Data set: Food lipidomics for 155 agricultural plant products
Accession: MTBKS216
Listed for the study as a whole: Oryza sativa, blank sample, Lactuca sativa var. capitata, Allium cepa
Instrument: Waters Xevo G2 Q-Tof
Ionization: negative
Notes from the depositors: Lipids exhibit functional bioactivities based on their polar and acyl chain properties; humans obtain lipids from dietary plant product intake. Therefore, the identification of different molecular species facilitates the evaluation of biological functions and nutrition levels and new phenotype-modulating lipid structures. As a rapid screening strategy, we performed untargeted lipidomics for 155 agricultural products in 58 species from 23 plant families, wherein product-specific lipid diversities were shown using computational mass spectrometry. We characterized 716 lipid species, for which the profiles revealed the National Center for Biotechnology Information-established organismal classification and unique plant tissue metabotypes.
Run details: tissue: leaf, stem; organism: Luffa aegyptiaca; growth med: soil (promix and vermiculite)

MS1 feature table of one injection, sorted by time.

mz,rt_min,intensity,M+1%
322.722,1.21,3.8e2,-
160.841,1.22,2.4e2,-
162.840,1.22,2.2e2,-
320.723,1.23,3.3e2,-
121.041,1.23,2.1e2,-
222.844,1.23,2.7e2,-
322.717,1.24,3.7e2,-
722.373,1.24,4.7e2,-
294.220,1.24,2.2e2,-
755.421,1.25,2.2e2,-
261.897,1.26,5.4e2,-
109.041,1.26,7.2e2,-
101.934,1.26,3.3e2,-
711.346,1.27,2.6e2,-
291.197,1.28,7.8e2,-
293.207,1.28,4.6e2,-
299.867,1.29,6.1e2,-
136.054,1.29,2.0e2,-
324.718,1.29,2.4e2,-
106.036,1.30,2.4e2,-
137.010,1.30,2.2e2,-
158.975,1.30,4.6e2,-
291.201,1.31,5.8e2,-
160.844,1.31,3.4e2,-
671.462,1.31,2.4e2,-
322.714,1.31,2.6e2,-
223.843,1.32,2.9e2,-
210.950,1.32,2.3e2,-
106.040,1.32,2.1e2,-
125.872,1.32,2.1e2,-
199.806,1.32,5.4e2,-
261.894,1.33,3.5e2,-
121.042,1.33,2.5e2,-
133.041,1.33,2.2e2,-
675.363,1.34,2.2e2,-
243.896,1.34,2.3e2,-
562.319,1.34,4.5e2,38
101.933,1.34,2.5e2,-
257.822,1.35,5.6e2,-
311.169,1.36,2.1e2,-
669.451,1.37,4.1e2,-
134.037,1.37,2.7e2,-
475.255,1.37,2.4e2,-
144.926,1.38,3.6e2,-
162.838,1.38,2.8e2,-
320.712,1.38,3.8e2,-
121.043,1.39,3.1e2,-
210.955,1.39,2.6e2,-
669.450,1.40,3.7e2,-
255.822,1.40,4.5e2,-
263.894,1.40,3.0e2,-
223.840,1.40,2.8e2,-
182.839,1.41,2.2e2,-
243.898,1.41,4.0e2,-
303.943,1.41,2.3e2,-
210.949,1.41,2.0e2,-
195.810,1.42,6.0e2,-
669.454,1.42,3.3e2,-
144.881,1.42,3.0e2,-
257.819,1.42,6.9e2,-
144.925,1.42,3.8e2,-
144.884,1.42,3.6e2,-
142.884,1.43,2.6e2,-
299.200,1.43,3.4e2,-
297.868,1.43,3.1e2,-
201.835,1.43,2.1e2,-
127.053,1.44,2.8e2,-
119.029,1.44,2.7e2,-
106.042,1.44,2.3e2,-
134.037,1.44,3.7e2,-
261.897,1.44,3.1e2,-
255.825,1.45,5.6e2,-
322.719,1.45,4.1e2,-
853.495,1.45,3.0e2,-
206.975,1.45,2.3e2,-
107.025,1.45,3.4e2,-
259.821,1.45,2.2e2,-
162.842,1.46,3.4e2,-
210.952,1.46,2.8e2,-
122.038,1.46,2.0e2,-
320.719,1.47,4.6e2,-
481.256,1.47,2.7e2,-
303.936,1.48,3.0e2,-
671.468,1.48,2.9e2,-
481.265,1.49,6.0e2,21
263.894,1.49,2.7e2,-
261.895,1.50,4.8e2,-
137.012,1.50,3.5e2,-
551.272,1.51,3.6e2,-
127.870,1.51,2.6e2,-
121.042,1.51,2.5e2,-
123.055,1.51,2.1e2,-
293.216,1.51,3.3e2,-
676.160,1.51,2.3e2,-
322.722,1.51,2.3e2,-
158.977,1.51,7.3e2,-
324.719,1.51,2.4e2,-
562.318,1.52,4.6e2,-
552.284,1.53,2.8e2,-
101.933,1.53,2.3e2,-
